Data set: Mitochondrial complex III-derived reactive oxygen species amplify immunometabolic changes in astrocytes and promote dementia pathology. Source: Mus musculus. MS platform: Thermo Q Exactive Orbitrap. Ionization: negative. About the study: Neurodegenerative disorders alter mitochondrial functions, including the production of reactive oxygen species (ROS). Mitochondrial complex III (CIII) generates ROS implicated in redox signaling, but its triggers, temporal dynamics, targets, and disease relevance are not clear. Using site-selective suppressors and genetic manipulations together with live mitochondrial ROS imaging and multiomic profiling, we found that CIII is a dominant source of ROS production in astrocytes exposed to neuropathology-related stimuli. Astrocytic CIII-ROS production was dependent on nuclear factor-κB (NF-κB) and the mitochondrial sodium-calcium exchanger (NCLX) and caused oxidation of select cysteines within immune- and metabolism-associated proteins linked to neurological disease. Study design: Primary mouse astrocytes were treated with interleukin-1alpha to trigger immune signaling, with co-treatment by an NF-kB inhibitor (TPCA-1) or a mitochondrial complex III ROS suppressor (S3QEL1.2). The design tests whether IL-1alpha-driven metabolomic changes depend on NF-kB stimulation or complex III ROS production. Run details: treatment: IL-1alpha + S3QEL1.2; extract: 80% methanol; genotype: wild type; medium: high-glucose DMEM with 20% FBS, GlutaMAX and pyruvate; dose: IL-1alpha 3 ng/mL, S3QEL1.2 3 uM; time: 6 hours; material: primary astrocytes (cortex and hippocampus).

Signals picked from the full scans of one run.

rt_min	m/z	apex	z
0.09	124.051	3.5e5	-
0.09	109.041	3.5e5	-
0.09	132.057	2.8e5	-
0.09	135.020	2.6e5	-
0.09	91.030	2.4e5	-
0.09	97.041	2.4e5	-
0.09	120.057	1.6e5	-
0.09	148.052	1.4e5	-
0.09	163.062	1.3e5	-
0.09	107.036	1.3e5	-
0.09	133.052	1.2e5	-
0.09	122.036	1.2e5	-
0.09	136.051	1.2e5	-
0.09	118.041	1.2e5	-
0.09	134.036	1.2e5	-
0.09	150.067	1.0e5	-
0.09	82.041	8.2e4	-
0.09	175.062	7.0e4	-
0.09	110.036	6.7e4	-
0.09	186.078	6.6e4	-
0.09	82.030	5.8e4	-
0.09	198.078	4.9e4	-
0.09	135.056	4.2e4	-
0.09	160.052	3.7e4	-
0.09	205.073	3.2e4	-
0.18	112.015	1.1e5	-
0.18	130.041	3.2e4	-
0.25	142.025	3.3e4	-
0.34	276.931	2.9e4	-
0.34	142.025	2.9e4	-
0.45	198.954	2.9e4	-
0.84	114.936	5.5e4	-
0.86	142.025	2.9e4	-
0.98	114.936	5.5e4	-
0.98	156.965	4.7e4	-
1.02	121.041	3.3e4	-
1.14	114.936	5.2e4	-
1.14	198.892	3.9e4	-
1.25	114.936	5.6e4	-
1.34	121.041	2.9e4	-
1.36	112.015	8.6e4	-
1.36	180.926	4.1e4	-
1.39	142.025	2.9e4	-
1.41	114.936	5.1e4	-
1.52	116.972	2.0e5	-
1.57	118.969	7.0e4	-
1.59	204.970	5.1e4	-
1.59	246.981	3.2e4	-
1.62	222.937	6.0e4	-
1.70	817.502	9.0e4	1
1.70	843.516	8.4e4	1
1.70	819.518	7.7e4	1
1.70	845.531	6.5e4	1
1.70	841.502	6.2e4	-
1.70	867.519	5.1e4	-
1.70	795.517	4.3e4	-
1.70	821.532	4.0e4	-
1.70	871.546	3.5e4	-
1.72	305.179	1.7e5	1
1.72	489.277	1.5e5	1
1.72	703.552	1.4e5	1
1.72	868.569	9.1e4	1
1.72	870.580	6.6e4	1
1.72	485.069	4.9e4	-
1.72	605.409	4.1e4	-
1.72	691.399	3.3e4	-
1.72	465.304	2.9e4	-
1.74	122.025	4.0e5	-
1.74	655.421	1.6e5	1
1.74	701.535	8.9e4	1
1.74	852.611	7.0e4	1
1.74	675.520	5.2e4	-
1.74	915.598	5.0e4	1
1.74	888.571	5.0e4	-
1.74	596.526	4.4e4	-
1.74	760.491	3.4e4	-
1.74	914.590	3.3e4	-
1.76	864.576	3.9e5	1
1.76	749.532	2.6e5	-
1.76	746.513	1.9e5	1
1.76	842.551	1.3e5	1
1.76	890.591	1.0e5	1
1.76	850.596	6.4e4	1
1.76	852.575	6.3e4	1
1.76	93.401	4.1e4	-
1.76	96.291	3.9e4	-
1.76	447.384	3.3e4	-
1.76	87.843	3.0e4	-
1.78	520.146	4.4e5	1
1.78	764.519	4.0e5	1
1.78	844.606	3.6e5	1
1.78	165.041	3.3e5	-
1.78	722.513	2.9e5	1
1.78	762.505	2.6e5	1
1.78	313.078	2.4e5	1
1.78	772.529	2.1e5	1
1.78	788.520	2.0e5	1
1.78	892.607	1.4e5	1
1.78	433.140	8.4e4	-
1.78	566.152	7.8e4	-
